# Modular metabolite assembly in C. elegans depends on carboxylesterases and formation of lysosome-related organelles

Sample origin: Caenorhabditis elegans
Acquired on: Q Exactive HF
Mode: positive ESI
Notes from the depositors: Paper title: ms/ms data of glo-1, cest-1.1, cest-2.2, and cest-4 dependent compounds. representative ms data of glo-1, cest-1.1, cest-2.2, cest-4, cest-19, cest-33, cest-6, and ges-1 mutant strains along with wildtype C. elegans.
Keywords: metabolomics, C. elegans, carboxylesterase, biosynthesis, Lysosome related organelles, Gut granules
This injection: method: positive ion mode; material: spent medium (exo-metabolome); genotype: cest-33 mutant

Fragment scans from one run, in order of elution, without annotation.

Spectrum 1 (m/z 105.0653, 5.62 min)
strong (>30%): 105.0653 79.0542
medium (5-30%): 103.0489 53.0390
weak (<5%): 95.0457

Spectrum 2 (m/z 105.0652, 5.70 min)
strong (>30%): 105.0653 79.0542
medium (5-30%): 103.0489 53.0390
weak (<5%): 95.0457

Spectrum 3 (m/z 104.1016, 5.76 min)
strong (>30%): 104.1016
medium (5-30%): 60.0811 58.0655
weak (<5%): 97.0034 78.9971 59.0733 62.9293 60.9868

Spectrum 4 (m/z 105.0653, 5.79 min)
strong (>30%): 105.0653 79.0543
medium (5-30%): 103.0489 53.0390 95.0457
weak (<5%): 61.0844 60.0811 51.0234 81.0330 77.0387

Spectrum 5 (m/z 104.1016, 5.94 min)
strong (>30%): 104.1016
medium (5-30%): 60.0811 58.0654 97.0033
weak (<5%): 78.9971 98.9988 62.9293

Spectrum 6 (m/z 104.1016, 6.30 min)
strong (>30%): 104.1016
medium (5-30%): 60.0811 58.0655
weak (<5%): 97.0033 78.9971 60.9868 59.0733 98.9989

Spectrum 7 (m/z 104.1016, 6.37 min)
strong (>30%): 104.1016
medium (5-30%): 60.0811 58.0655
weak (<5%): 97.0034 78.9971 60.9868 98.9989

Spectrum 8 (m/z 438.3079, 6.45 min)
strong (>30%): 100.0713 171.1492 268.1656
medium (5-30%): 438.3075 114.0880
weak (<5%): 114.0993 72.0445 72.0809

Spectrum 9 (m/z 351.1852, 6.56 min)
strong (>30%): 212.1103 230.1209
medium (5-30%): 122.0686 156.0477 126.0354
weak (<5%): 170.0634 90.9740 81.0441

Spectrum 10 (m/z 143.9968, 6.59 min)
strong (>30%): 98.0669
medium (5-30%): 116.9685 126.0895 84.9585 58.9429 69.0336 114.9529
weak (<5%): 56.0498 117.9762 113.0252 98.0921 69.0701 57.9351 85.0272 115.9608 120.9622

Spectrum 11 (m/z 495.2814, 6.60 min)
strong (>30%): 100.0712 171.1491
medium (5-30%): 301.2022
weak (<5%): 495.2808

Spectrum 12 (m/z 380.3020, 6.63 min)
strong (>30%): 100.0713 171.1491 210.1600 380.3019
medium (5-30%): 114.0880 72.0445
weak (<5%): 72.0809 97.0718 112.1080

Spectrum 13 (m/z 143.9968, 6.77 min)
strong (>30%): 98.0670 116.9685 84.9585
medium (5-30%): 123.0890 85.0272 114.9529 84.0796 117.0666 88.0738 132.9659 69.0701 58.9430 57.9352
weak (<5%): 115.9607 120.9624 102.0861 126.0896 102.9649 84.0432 86.0952 60.0447 96.0238 130.0988 70.0653

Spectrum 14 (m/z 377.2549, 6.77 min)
strong (>30%): 188.1757
medium (5-30%): 171.1492 114.0880 130.0643 180.1495 144.0808 190.0862 100.0713
weak (<5%): 112.1080 72.0809 58.0655 86.0951 172.0758 84.0796

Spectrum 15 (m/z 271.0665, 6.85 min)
strong (>30%): 62.9820 271.0666
medium (5-30%): 253.0560 100.0713 86.0952 127.0848 114.0881 254.1862
weak (<5%): 191.0815 85.0748 128.1051 212.1758

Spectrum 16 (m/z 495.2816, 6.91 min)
strong (>30%): 100.0713 171.1492
medium (5-30%): 301.2024
weak (<5%): 72.0809 495.2810 276.0376 84.0796 169.1336

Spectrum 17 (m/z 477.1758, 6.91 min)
strong (>30%): 276.0756 477.1757 258.0650 218.0701
medium (5-30%): 146.0125 459.1651 164.0231 228.0543 128.0001 347.1127 200.0594 138.0550 294.0861 174.0075 210.0439 100.0713
weak (<5%): 388.1281 155.9968 148.0604 236.0805 126.0531 182.0336 84.0432 411.1442 429.1547 299.0916 171.1492

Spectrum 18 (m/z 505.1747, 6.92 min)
strong (>30%): 264.0819 505.1744
medium (5-30%): 134.0179 246.0713 216.0608 190.0087 375.1116

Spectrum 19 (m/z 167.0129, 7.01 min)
strong (>30%): 140.0342
medium (5-30%): 122.0210 104.0077
weak (<5%): 94.0253 84.9585 121.0370

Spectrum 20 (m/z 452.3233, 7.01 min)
strong (>30%): 100.0713 171.1492 452.3231 282.1813
medium (5-30%): 211.0090 86.0952 72.0446
weak (<5%): 114.0881 72.0809 112.1080 84.0796

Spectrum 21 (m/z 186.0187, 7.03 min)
strong (>30%): 167.0451 140.0342 179.0128
medium (5-30%): 94.0253 56.9651 97.0241 168.0291 186.0187 72.0809 84.9585 121.0076 60.0447 126.0531 138.0550 161.0022 86.0951 144.0655
weak (<5%): 115.1196 104.0077 122.0210 84.0796 130.0146 168.0484 109.0245 154.0975

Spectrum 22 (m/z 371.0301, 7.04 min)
strong (>30%): 223.0026 241.0131 179.0128 371.0300
medium (5-30%): 56.9652 194.9840 299.0453 197.0234 256.0392 327.0401 100.0713 84.0796 284.0345 86.0952 281.0346 213.0183 184.9996 309.0294 204.9920 212.9942 166.9891
weak (<5%): 300.0290 195.0079 171.1493 70.0653 114.0880 283.0503 161.0022 167.9969 198.1601 72.0809

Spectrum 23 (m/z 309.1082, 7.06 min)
strong (>30%): 147.0553
medium (5-30%): 100.0713 85.0272 86.0952 171.1492 224.1758
weak (<5%): 84.0796

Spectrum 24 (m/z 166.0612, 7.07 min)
strong (>30%): 120.0418 140.0343 148.0393
medium (5-30%): 166.0612 120.0782 92.0468 104.0077 142.9670
weak (<5%): 122.0210

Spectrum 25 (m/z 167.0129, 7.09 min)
strong (>30%): 140.0343 84.9585
medium (5-30%): 122.0210 104.0078
weak (<5%): 94.0253 102.9650

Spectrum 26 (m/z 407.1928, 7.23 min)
strong (>30%): 245.1398 146.0713
medium (5-30%): 100.0713 407.1930 84.0796 86.0952
weak (<5%): 72.0809 70.0653 85.0272 310.1009 114.0880 186.1025

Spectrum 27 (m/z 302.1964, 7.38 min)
strong (>30%): 102.0861 302.1962
medium (5-30%): 123.1141 81.0693 86.0952 84.0796 62.0603
weak (<5%): 128.1051 70.0653 100.0713

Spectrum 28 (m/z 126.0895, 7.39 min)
strong (>30%): 84.9584 126.0895
medium (5-30%): 98.0557 102.9649 70.0653

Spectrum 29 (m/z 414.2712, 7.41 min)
strong (>30%): 396.2605 124.0739
medium (5-30%): 100.0713 115.0832 266.1499 84.0796 152.0706 114.0880 171.1492 86.0952 248.1393 209.0919 96.0772 70.0653
weak (<5%): 139.0866 129.1002 242.1863 163.0865 244.1443 188.1758 72.0809

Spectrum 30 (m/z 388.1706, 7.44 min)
strong (>30%): 302.1588 345.1647
medium (5-30%): 247.1530 210.1601 100.0713
weak (<5%): 220.1420 274.1636 114.0881 388.1709 86.0952 70.0653

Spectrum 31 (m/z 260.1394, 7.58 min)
strong (>30%): 188.1070 127.0847 260.1393
medium (5-30%): 72.0809 114.0880 86.0952
weak (<5%): 84.0796 131.0442 145.0648 70.0653 100.0713 147.0553

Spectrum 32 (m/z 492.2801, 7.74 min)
strong (>30%): 84.0796
medium (5-30%): 200.1644 85.0271 492.2800 145.0495 55.0546 376.1965 97.0242 127.0371 113.0555 69.0337
weak (<5%): 131.0694 114.0993 109.0244

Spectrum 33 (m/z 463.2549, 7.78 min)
strong (>30%): 301.2022
medium (5-30%): 463.2549 70.0653 171.1491 145.0760 190.1338 112.0715 114.0880 112.1079 133.0750
weak (<5%): 106.0605 169.1335 147.0916

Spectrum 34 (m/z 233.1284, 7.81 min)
strong (>30%): 84.0796
medium (5-30%): 233.1285
weak (<5%): 215.1179

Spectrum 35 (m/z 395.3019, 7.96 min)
strong (>30%): 100.0712 171.1491
medium (5-30%): 312.1664 225.1597 395.3015 86.0951 84.0796 114.0880 72.0809
weak (<5%): 70.0653 72.0445 207.1490 165.1386 188.1757

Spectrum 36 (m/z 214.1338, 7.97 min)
strong (>30%): 141.0005 158.0271 53.0390 214.1338 95.0457
medium (5-30%): 105.0401 57.0702
weak (<5%): 72.0809 155.1179 158.0713 81.0329 77.0386

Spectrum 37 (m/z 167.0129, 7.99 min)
strong (>30%): 84.9585 121.0734
medium (5-30%): 149.0710 102.9650
weak (<5%): 125.9844 122.0812

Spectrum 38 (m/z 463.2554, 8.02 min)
strong (>30%): 100.0708 301.2024 171.1470 171.1517
medium (5-30%): 110.0924 100.0728
weak (<5%): 169.1314

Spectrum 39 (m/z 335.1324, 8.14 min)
strong (>30%): 335.1326 303.1064 271.0801
medium (5-30%): 100.0713
weak (<5%): 86.0951 70.0653 84.0795

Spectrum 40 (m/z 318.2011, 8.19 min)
strong (>30%): 188.0900 318.2009 187.0866
medium (5-30%): 170.1369 169.1335 114.0881 160.0587 159.0553 70.0653 115.0914 158.0437 172.1524
weak (<5%): 112.0716 72.0809 171.1492 159.0471 86.0952 182.0422
